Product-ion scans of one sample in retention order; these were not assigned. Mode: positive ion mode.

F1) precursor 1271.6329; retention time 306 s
107.049 7
107.086 3
113.060 3
120.045 100
121.065 2
136.076 3
139.039 2
145.101 2
147.080 3
157.101 2
161.133 2
162.055 11
165.091 4
171.117 2
172.112 2
173.132 2
191.070 3
209.081 13
232.134 7
246.076 6
246.150 5
248.092 3
264.087 5
282.098 87
283.101 3
284.113 3
394.186 3
408.202 8

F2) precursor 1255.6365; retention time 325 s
107.085 3
119.086 3
120.045 100
121.048 3
131.086 3
135.081 3
139.039 6
143.086 3
155.086 4
162.055 14
163.112 3
167.086 4
173.132 3
181.101 3
183.116 3
186.055 3
232.134 6
237.112 4
246.076 8
246.149 6
248.092 4
264.087 3
282.098 88
283.101 7
394.186 3
408.203 6
730.165 3
827.388 3

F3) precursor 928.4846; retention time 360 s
105.070 2
107.049 2
107.086 2
113.060 3
117.070 2
120.045 100
121.048 4
121.065 2
129.070 3
133.101 2
143.118 6
147.081 2
165.091 4
209.081 4
216.139 2
232.134 4
246.149 5
298.213 3
445.282 2
446.285 2
559.369 2
630.441 2
672.452 3
701.481 4
814.562 5
815.566 2
899.655 5
900.654 2

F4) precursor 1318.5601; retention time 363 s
683.298 13
684.298 1
797.329 1
850.358 1
868.367 100
869.370 14

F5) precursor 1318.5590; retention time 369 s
683.298 12
850.356 2
868.367 100
869.370 13

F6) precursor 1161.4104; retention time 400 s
176.992 12
203.053 8
265.009 10
283.019 6
357.056 86
358.059 2
365.106 7
409.052 16
427.062 41
428.065 3
445.072 2
489.017 3
519.108 7
581.067 11
603.336 11
607.126 42
608.130 3
643.212 2
669.082 13
743.118 3
757.339 32
758.342 5
761.129 100
762.135 10
829.111 2
962.320 2
1007.405 3
1113.502 3

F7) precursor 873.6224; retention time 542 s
315.157 3
441.298 90
442.302 14
455.314 100
456.317 13
482.324 3
496.339 3

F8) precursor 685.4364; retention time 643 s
120.966 9
121.063 2
123.042 6
137.058 3
158.965 2
164.009 22
181.084 2
193.084 3
195.099 1
197.079 1
209.080 1
223.095 2
226.952 2
237.110 3
251.126 2
255.122 2
268.050 1
295.151 2
363.179 2
384.206 1
401.206 2
411.817 1
514.766 1
523.473 15
545.455 17
563.468 1
643.434 8
685.437 100

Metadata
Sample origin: Streptomyces sp.
Acquired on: Q Exactive
Preparation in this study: Strains grown 14 days at 28 C on solid ISP-2 in 96-deep-well plates, extracted with methanol by sonication, dried, redissolved in 50% methanol. Kinetex C18 UHPLC, Q Exactive, positive mode DDA.
This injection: method: C18 reversed phase, positive mode DDA, Q Exactive; material: culture extract; extract: methanol; time: 14 days; medium: ISP-2 agar
Data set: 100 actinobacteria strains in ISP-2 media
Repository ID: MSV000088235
